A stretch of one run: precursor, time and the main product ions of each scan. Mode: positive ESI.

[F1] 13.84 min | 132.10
62.9297:999 103.9552:282 90.9071:149 61.9272:46

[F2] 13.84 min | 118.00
58.0645:999 59.9312:429 59.0736:424 76.9327:316 72.9392:256 61.9283:182 57.9300:163 71.9344:73 55.9331:43 89.9320:27

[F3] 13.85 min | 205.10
123.0803:999 187.1267:109 67.0511:87 77.0371:82 55.0531:59 93.0718:51 81.0697:48 121.1010:44 187.1547:36 149.0202:32

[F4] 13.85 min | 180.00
108.0802:999

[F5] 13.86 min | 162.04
116.0694:999 73.0278:946 146.0947:623 57.9348:267 134.0664:143 131.0680:142 70.0625:69 70.0700:52

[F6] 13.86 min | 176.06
117.0581:999

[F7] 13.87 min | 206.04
124.0802:999 123.0801:398 149.0284:292

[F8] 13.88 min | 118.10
58.0654:999 72.9351:208 59.9297:198 59.0739:187 76.9325:85 61.9322:57 55.9353:55 61.9253:38

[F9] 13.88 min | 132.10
62.9288:999 103.9564:257 55.9330:69 90.9752:44 73.9380:39

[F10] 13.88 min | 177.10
149.0231:999 91.0536:651 65.0343:495 135.9204:398 131.0822:312 121.0982:300 107.0795:212 94.8984:199 57.9333:156 121.0283:150

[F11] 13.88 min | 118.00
58.0657:999 76.9335:277 59.0722:211 72.9367:211 59.9291:173 55.9332:123 61.9287:97 71.9238:47 57.9381:42

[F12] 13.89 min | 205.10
123.0788:999 163.1018:207 149.0291:184 79.0547:115 159.1261:109 77.0376:57 91.0493:41 187.1553:30 121.1020:24 105.0719:22

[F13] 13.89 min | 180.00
73.0335:999

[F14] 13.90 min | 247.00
165.0878:999 123.1126:493 130.0945:169 184.0746:100

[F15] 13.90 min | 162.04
73.0281:999 116.0740:346 70.0632:149 99.9704:117 144.0574:70 72.0421:50 57.9347:44

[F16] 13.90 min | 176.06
160.1145:999

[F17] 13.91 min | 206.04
124.0812:999 123.0816:995

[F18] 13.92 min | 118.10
58.0644:999 59.9304:343 59.0721:336 76.9309:219 61.9331:145 55.9312:138 72.9422:105 61.9284:48

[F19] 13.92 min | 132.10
62.9288:999 103.9593:210 61.9255:158 103.9516:154

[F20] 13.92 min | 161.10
128.0639:999 133.0635:543 133.1075:272 91.0514:230 146.0834:213 161.0965:149 79.0549:105

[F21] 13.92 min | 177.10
128.0623:999 149.0166:647 65.0355:427 135.1165:410 59.9301:410 149.0287:215 94.8998:172

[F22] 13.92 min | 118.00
58.0648:999 59.9287:217 59.0718:214 61.9259:138 76.9316:128 72.9404:75 59.9345:45

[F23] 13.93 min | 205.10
123.0790:999 67.0567:192 121.1024:129 117.9612:95 69.0669:73 149.0244:71 57.9353:67 91.0571:56

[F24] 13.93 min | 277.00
221.1099:999 107.0076:417 184.0720:182

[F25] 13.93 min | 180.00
180.1027:999

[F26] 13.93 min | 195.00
167.0683:999 95.0471:636 77.0383:515 121.0256:347 149.0515:222 81.0645:87 79.0580:43 136.0459:28

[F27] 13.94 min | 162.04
73.0296:999 116.0740:397 146.0929:178 98.9634:176 99.9678:147 116.0561:95 132.0791:68 144.0638:35

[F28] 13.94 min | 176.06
160.1096:999

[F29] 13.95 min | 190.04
131.8954:999

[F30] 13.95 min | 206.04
124.0800:999 123.0750:249

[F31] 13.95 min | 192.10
192.1676:999

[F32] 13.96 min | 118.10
58.0650:999 59.0721:427 76.9319:391 72.9348:194 59.9268:190 57.9360:58

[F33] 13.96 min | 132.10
62.9284:999 103.9542:212 61.9302:136 73.9362:56 113.9603:46 90.8998:41

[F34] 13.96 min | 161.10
146.0827:999 119.0872:902 145.0829:199 77.0357:145

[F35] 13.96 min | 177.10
149.0194:999 94.8959:841 135.9681:424 79.0545:162

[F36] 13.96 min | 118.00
58.0663:999 59.9301:355 59.0717:229 76.9295:153 72.9364:149 89.9375:66

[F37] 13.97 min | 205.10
123.0788:999 145.0931:230 149.0226:222 133.0990:160 97.0678:85 141.0672:62 119.0895:57 118.0628:57 107.0839:54 77.0396:53

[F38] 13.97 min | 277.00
235.1640:999 57.0711:328 81.0721:293 114.9843:233 57.9328:165 57.0333:82

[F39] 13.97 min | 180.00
108.0846:999

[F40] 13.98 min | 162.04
73.0290:999 116.0739:532 70.0674:203 116.0639:196 126.9765:68

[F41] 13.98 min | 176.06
160.1035:999

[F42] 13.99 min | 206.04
124.0839:999 123.0860:498

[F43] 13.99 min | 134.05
64.9287:999

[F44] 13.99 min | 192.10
190.0767:999

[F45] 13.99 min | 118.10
58.0648:999 59.9299:259 59.0732:225 61.9266:82 72.9354:71

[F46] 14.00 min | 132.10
62.9279:999

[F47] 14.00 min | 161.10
121.1045:999 133.1018:668

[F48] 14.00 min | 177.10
65.0447:999

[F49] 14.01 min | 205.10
123.0802:999 67.0533:71

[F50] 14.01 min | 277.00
93.0701:999

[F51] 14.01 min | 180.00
108.0781:999

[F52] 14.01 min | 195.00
167.0716:999 95.0484:897 121.0283:586 77.0368:468 65.0368:280 93.0333:257 109.0952:223 149.0603:65 79.0540:47

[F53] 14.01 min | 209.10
77.0383:999 79.0540:759 69.0708:709 95.0833:277

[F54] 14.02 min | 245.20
67.0510:999

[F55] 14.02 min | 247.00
171.1024:999

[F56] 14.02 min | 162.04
73.0288:999 116.0734:449 116.0664:109

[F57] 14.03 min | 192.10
192.1162:999

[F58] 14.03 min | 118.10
58.0647:999 59.0736:276 59.9301:232 76.9310:158

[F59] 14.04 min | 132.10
62.9292:999

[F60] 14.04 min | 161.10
133.1018:999 79.0536:616 91.0594:496

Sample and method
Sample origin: Mus musculus
Acquired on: ABI Sciex 5600 TripleTOF
Genotype: wild type
Material: serum
Treatment: PCB126
Sample: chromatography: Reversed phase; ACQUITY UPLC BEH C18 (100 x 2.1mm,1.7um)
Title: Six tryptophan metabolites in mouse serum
